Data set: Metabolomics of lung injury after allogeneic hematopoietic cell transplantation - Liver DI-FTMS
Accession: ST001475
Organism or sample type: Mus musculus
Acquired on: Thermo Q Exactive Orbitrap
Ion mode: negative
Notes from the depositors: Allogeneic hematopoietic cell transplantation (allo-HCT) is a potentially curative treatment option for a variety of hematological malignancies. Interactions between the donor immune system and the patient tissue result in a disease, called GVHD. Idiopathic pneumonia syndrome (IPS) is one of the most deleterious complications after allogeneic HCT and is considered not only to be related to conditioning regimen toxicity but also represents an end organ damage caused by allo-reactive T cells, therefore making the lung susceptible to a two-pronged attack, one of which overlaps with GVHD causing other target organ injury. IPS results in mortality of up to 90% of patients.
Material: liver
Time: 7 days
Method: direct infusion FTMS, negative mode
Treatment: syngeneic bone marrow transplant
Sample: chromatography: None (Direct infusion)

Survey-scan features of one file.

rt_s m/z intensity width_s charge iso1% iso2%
182 922.332 7.8e4 33 - - -
216 887.558 3.3e6 22 1 81 64
216 473.283 2.1e6 146 1 27 -
216 891.571 1.5e6 162 1 71 48
216 465.305 1.3e6 146 1 27 -
216 740.548 6.1e5 162 1 50 34
216 325.185 3.6e5 146 - - -
216 790.504 2.9e5 162 - - -
216 293.176 2.5e5 162 - - -
216 329.153 2.5e5 140 - - -
216 291.210 2.3e5 156 - - -
216 828.564 2.0e5 173 1 55 -
216 866.507 1.3e5 151 - - -
216 864.561 1.3e5 157 - - -
216 859.527 1.2e5 157 - - -
216 816.520 1.1e5 124 - - -
221 885.551 6.9e6 162 - - -
221 766.541 1.6e6 173 1 49 -
221 762.509 9.0e5 173 1 65 59
221 765.519 8.2e5 173 1 74 68
221 1140.819 8.1e5 178 - - -
221 202.078 7.7e5 184 - - -
221 810.530 6.9e5 173 1 56 42
221 1139.825 5.5e5 178 - - -
221 1339.812 4.7e5 43 - - -
221 794.549 4.5e5 172 - - -
221 1447.967 4.2e5 173 1 98 -
221 736.586 4.1e5 178 - - -
221 738.509 4.0e5 173 1 56 44
221 834.530 3.9e5 167 - - -
221 883.536 3.8e5 167 1 59 -
221 319.241 3.4e5 146 - - -
221 770.536 3.3e5 76 1 78 52
221 769.532 3.3e5 167 - - -
221 788.525 3.1e5 173 1 75 56
221 1440.800 3.1e5 172 1 32 -
221 790.541 2.7e5 173 1 67 -
221 769.551 2.7e5 173 1 72 98
221 791.508 2.6e5 146 1 75 103
221 791.535 2.5e5 173 - - -
221 899.598 2.4e5 167 1 79 75
221 715.614 2.4e5 178 - - -
221 898.595 2.3e5 146 - - -
221 740.525 2.0e5 173 1 59 61
221 795.521 2.0e5 146 1 79 71
221 741.519 1.9e5 167 1 65 60
221 1550.790 1.6e5 145 - - -
221 860.530 1.6e5 162 - - -
221 861.533 1.4e5 162 1 84 70
221 798.531 1.4e5 157 1 68 55
221 722.514 1.4e5 173 - - -
221 836.537 1.4e5 173 - - -
221 861.551 1.3e5 157 1 71 75
221 909.551 1.3e5 140 - - -
221 822.636 1.2e5 178 - - -
221 1485.801 1.2e5 167 - - -
221 867.511 1.2e5 135 - - -
221 772.561 1.2e5 167 1 75 68
221 750.546 1.1e5 167 - - -
221 1107.820 1.1e5 172 - - -
221 805.585 1.1e5 178 - - -
221 864.543 9.9e4 92 - - -
221 925.765 9.7e4 114 - - -
221 1184.815 8.6e4 43 - - -
221 771.520 7.4e4 38 - - -
227 890.568 1.5e6 162 - - -
227 563.362 1.6e5 178 - - -
227 1585.795 1.4e5 167 - - -
227 714.509 1.0e5 146 - - -
227 684.608 8.8e4 173 - - -
227 875.586 8.7e4 65 - - -
227 831.601 8.7e4 33 - - -
232 217.066 2.1e5 184 - - -
232 814.544 1.7e5 130 1 77 -
232 865.565 8.2e4 65 - - -
232 902.550 8.0e4 65 - - -
237 835.534 2.4e5 167 - - -
237 792.511 1.8e5 146 - - -
237 1319.815 1.5e5 167 - - -
237 793.550 1.3e5 178 - - -
237 837.541 1.3e5 167 1 79 -
237 862.537 1.2e5 157 1 85 -
237 743.544 1.1e5 162 - - -
237 803.561 9.6e4 178 - - -
237 654.496 9.3e4 54 - - -
237 921.761 9.1e4 43 - - -
237 593.435 8.9e4 118 - - -
237 321.238 8.7e4 70 - - -
237 655.509 8.1e4 65 - - -
237 902.768 7.5e4 66 - - -
237 475.290 7.3e4 22 - - -
243 865.504 2.0e5 167 - - -
243 630.487 1.1e5 178 - - -
243 859.535 9.7e4 70 - - -
243 868.514 9.6e4 70 - - -
243 236.106 9.0e4 32 - - -
243 817.504 8.6e4 135 - - -
254 1385.807 8.0e4 70 - - -
264 1419.809 1.7e5 167 - - -
264 1219.821 9.4e4 151 - - -
270 1584.791 5.0e5 167 - - -
270 1373.799 3.2e5 172 - - -
270 1386.815 2.9e5 167 - - -
270 1118.823 2.8e5 92 - - -
270 1542.718 2.1e5 172 - - -
270 892.725 2.1e5 38 - - -
270 265.148 1.6e5 146 - - -
270 1341.810 1.5e5 172 - - -
270 901.546 1.3e5 157 - - -
270 1449.972 1.2e5 167 - - -
270 1566.700 7.4e4 70 - - -
275 216.082 9.0e5 93 - - -
275 173.442 1.4e5 125 - - -
281 831.601 8.5e4 32 - - -
281 904.768 8.0e4 54 - - -
281 679.508 7.8e4 75 - - -
286 886.555 3.6e6 48 1 6 -
286 1339.813 4.6e5 65 - - -
286 826.581 2.4e5 102 - - -
286 851.587 1.9e5 65 1 69 -
286 1353.816 1.8e5 167 - - -
286 851.573 1.7e5 129 1 61 -
286 858.523 1.5e5 162 - - -
286 899.751 1.5e5 108 - - -
286 1586.803 1.3e5 167 - - -
286 1539.800 1.1e5 172 1 130 -
286 1590.793 1.0e5 156 - - -
286 790.577 8.9e4 129 - - -
286 1454.700 8.0e4 65 - - -
286 747.520 7.9e4 81 - - -
286 924.768 7.9e4 22 - - -
286 806.589 7.8e4 32 - - -
286 627.477 7.8e4 118 - - -
286 910.555 7.8e4 54 - - -
291 899.749 1.5e5 129 - - -
291 682.592 1.1e5 178 - - -
291 744.529 7.4e4 54 - - -
297 829.591 1.1e5 92 - - -
302 216.082 8.4e5 22 - - -
302 767.508 7.3e4 70 - - -
307 1538.797 3.6e5 172 - - -
313 1052.832 4.7e5 167 - - -
313 1086.834 3.8e5 167 - - -
313 972.836 3.2e5 178 - - -
313 723.480 1.9e5 65 2 90 -
313 799.534 7.9e4 38 - - -
318 1252.819 6.7e5 173 - - -
318 235.171 3.0e5 145 - - -
318 1118.823 2.6e5 43 - - -
318 852.844 1.5e5 162 - - -
318 410.222 8.6e4 151 - - -
324 1186.827 3.5e5 173 - - -
324 1241.816 1.9e5 172 - - -
324 786.853 1.7e5 167 - - -
324 716.617 1.1e5 167 - - -
324 1568.775 1.1e5 162 - - -
324 1387.701 8.7e4 151 - - -
324 1276.739 8.1e4 124 - - -
329 1452.807 6.2e5 167 1 31 -
329 1503.787 1.5e5 172 - - -
329 974.833 9.4e4 162 - - -
329 1088.729 8.1e4 81 - - -
329 1553.687 6.7e4 70 - - -
334 1506.792 7.5e5 172 - - -
334 1318.811 5.5e5 167 - - -
334 1437.795 5.3e5 172 - - -
334 1552.801 5.2e5 167 1 29 -
334 1384.804 3.0e5 140 1 24 -
334 886.847 2.8e5 173 - - -
334 1486.809 2.1e5 167 - - -
334 1253.823 1.7e5 167 - - -
334 1476.726 1.6e5 172 - - -
334 1576.720 1.5e5 172 - - -
334 1500.708 1.3e5 167 - - -
334 1434.716 1.2e5 172 - - -
334 1424.808 1.2e5 172 - - -
334 287.142 1.0e5 162 - - -
334 1258.822 8.8e4 167 - - -
334 1387.818 8.2e4 43 - - -
334 1073.833 7.6e4 124 - - -
340 1138.822 2.7e6 178 - - -
340 1306.804 1.5e6 178 - - -
340 1038.828 9.4e5 178 1 17 30
340 1438.803 9.2e5 172 1 15 -
340 1240.813 9.0e5 178 - - -
340 1418.805 7.4e5 167 - - -
340 1518.799 7.2e5 167 1 28 -
340 1352.813 7.1e5 167 - - -
340 1239.819 6.6e5 172 - - -
340 1152.825 6.6e5 167 1 17 -
340 1218.818 4.1e5 162 - - -
340 1484.798 4.1e5 162 - - -
340 986.840 3.9e5 167 1 16 -
340 952.838 3.4e5 167 - - -
340 1286.821 3.4e5 173 1 25 -
340 1236.804 3.4e5 178 - - -
340 1105.823 3.0e5 178 - - -
340 1573.787 2.5e5 172 - - -
340 1402.789 2.5e5 172 1 28 -
340 1172.824 2.1e5 172 - - -
